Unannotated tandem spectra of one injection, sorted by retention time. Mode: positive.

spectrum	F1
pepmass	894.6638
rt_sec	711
   Ion m/z          I
   836.573         15
   836.593         45
   836.610         73
   836.622         65
   836.646         18
   894.658        100
   894.666         95

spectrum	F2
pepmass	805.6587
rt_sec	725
   Ion m/z          I
   746.596         10
   747.585         55
   747.593         52
   747.600         65
   747.608         58
   747.616         45
   747.624         35
   747.631         26
   805.656        100
   805.668         52

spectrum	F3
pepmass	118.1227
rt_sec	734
   Ion m/z          I
    58.063          5
    58.068          8
    58.073          8
    59.074          5
    72.086          5
    86.094         15
    86.096         21
    86.102         13
   100.111          5
   101.118          8
   101.125         10
   118.123         86
   118.126        100

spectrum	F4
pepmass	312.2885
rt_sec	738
   Ion m/z          I
   245.220         13
   263.230         17
   295.132          4
   295.159          4
   295.241          4
   295.256         13
   295.261         25
   312.288        100

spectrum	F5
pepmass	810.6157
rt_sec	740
   Ion m/z          I
   752.537          9
   752.576         19
   753.584          9
   810.607        100
   810.623         84

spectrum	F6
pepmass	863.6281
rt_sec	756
   Ion m/z          I
   555.871          4
   741.739          4
   774.532          4
   774.599          7
   775.566          4
   779.384          4
   798.268          4
   801.849          4
   801.913          4
   811.706          4
   863.625        100
   863.637         46

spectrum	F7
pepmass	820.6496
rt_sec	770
   Ion m/z          I
   762.567         21
   762.575         38
   762.582         47
   762.598         64
   762.606         55
   762.622         34
   811.666         13
   820.647        100

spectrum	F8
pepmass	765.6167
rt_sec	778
   Ion m/z          I
   184.083          8
   185.075          8
   451.422          8
   705.836          8
   718.065          8
   756.973          8
   757.277          8
   759.619         31
   759.631         31
   759.654         31
   765.616        100
   765.624         46

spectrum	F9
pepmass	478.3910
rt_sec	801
   Ion m/z          I
    59.062          7
    88.108         23
    88.111         76
    88.114         69
    88.116         38
    88.122         19
   478.385         96
   478.391        100

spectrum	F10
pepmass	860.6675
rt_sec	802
   Ion m/z          I
   857.989          8
   860.656        100
   860.665         72
   860.677         96

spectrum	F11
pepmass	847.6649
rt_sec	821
   Ion m/z          I
   789.676          6
   813.682         10
   847.654         92
   847.666        100
   847.674         55

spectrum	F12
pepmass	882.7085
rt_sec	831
   Ion m/z          I
   824.638         64
   824.654         86
   824.662         72
   824.682         35
   876.686         18
   882.695        100
   882.716         80

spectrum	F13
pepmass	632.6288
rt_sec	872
   Ion m/z          I
   195.100          4
   632.626        100
   632.636         83

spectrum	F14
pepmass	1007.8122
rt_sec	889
   Ion m/z          I
   282.284         21
   611.549         16
   990.734         26
   990.752         37
   990.761         86
   990.770         64
   990.788         69
   990.801         58
   990.819         37
  1007.813        100

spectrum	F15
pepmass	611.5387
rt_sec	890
   Ion m/z          I
   611.159         13
   611.176         25
   611.194         29
   611.208         13
   611.316          8
   611.361          8
   611.456         13
   611.466         13
   611.487         13
   611.512         21
   611.526         46
   611.536         46
   611.543        100
   611.575         25

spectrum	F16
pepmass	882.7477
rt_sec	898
   Ion m/z          I
   882.556         19
   882.573         33
   882.611         24
   882.623         39
   882.640         24
   882.670         53
   882.686         34
   882.699         44
   882.712         80
   882.728        100
   882.745         76
   882.758         94
   882.766         74
   882.783         36
   882.817         21

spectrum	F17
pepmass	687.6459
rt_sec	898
   Ion m/z          I
   241.044          8
   628.142         15
   687.643        100
   687.651         62

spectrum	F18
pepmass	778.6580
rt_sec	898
   Ion m/z          I
   473.319          6
   743.605         15
   743.613         12
   743.621         12
   743.632         18
   761.617          6
   778.649         50
   778.661         54
   778.669        100

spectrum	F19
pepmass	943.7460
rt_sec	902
   Ion m/z          I
   165.173          2
   943.745         95
   943.753        100

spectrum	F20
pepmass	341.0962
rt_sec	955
   Ion m/z          I
    59.063          9
   341.091        100
   341.099         59

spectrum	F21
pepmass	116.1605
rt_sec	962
   Ion m/z          I
    72.082          6
    74.098        100

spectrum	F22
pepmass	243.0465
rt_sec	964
   Ion m/z          I
   113.060         11
   124.968         11
   141.997         39
   142.000         33
   165.999         17
   182.995         11
   183.020        100
   183.024         55
   184.986         17
   184.990         28
   243.047         45

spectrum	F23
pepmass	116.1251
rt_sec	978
   Ion m/z          I
    72.082          6
    74.098        100

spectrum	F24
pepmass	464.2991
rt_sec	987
   Ion m/z          I
    74.099         29
   431.078         29
   447.092         34
   447.101         38
   447.113         77
   447.125         62
   447.134         38
   464.295        100

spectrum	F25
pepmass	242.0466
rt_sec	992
   Ion m/z          I
   141.000         22
   164.997         22
   181.024         18
   181.978         31
   182.020         54
   182.023         78
   182.029         85
   183.994         25
   242.048        100

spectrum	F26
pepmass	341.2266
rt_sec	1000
   Ion m/z          I
    59.060         23
    59.064         23
    59.069         15
   179.026         23
   237.073         15
   341.227        100

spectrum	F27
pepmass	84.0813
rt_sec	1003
   Ion m/z          I
    84.079         52
    84.082        100
    84.085         43
    84.088         52

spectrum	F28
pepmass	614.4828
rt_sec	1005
   Ion m/z          I
   579.525         10
   614.478         63
   614.488        100

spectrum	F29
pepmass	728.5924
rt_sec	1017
   Ion m/z          I
   235.016          4
   711.565          9
   728.588         87
   728.600        100

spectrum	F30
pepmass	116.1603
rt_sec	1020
   Ion m/z          I
    72.081          5
    74.098        100

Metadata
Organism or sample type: Homo sapiens
Preparation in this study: Plasma lipid extraction; UPLC (ACQUITY H-Class) coupled to TripleTOF 5600 mass spectrometer.
Sample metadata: material: plasma; clinical group: cervical intraepithelial neoplasia grade 1
Title: Comparable plasma lipid changes in patients with high-grade cervical intraepithelial neoplasia and patients with cervical cancer
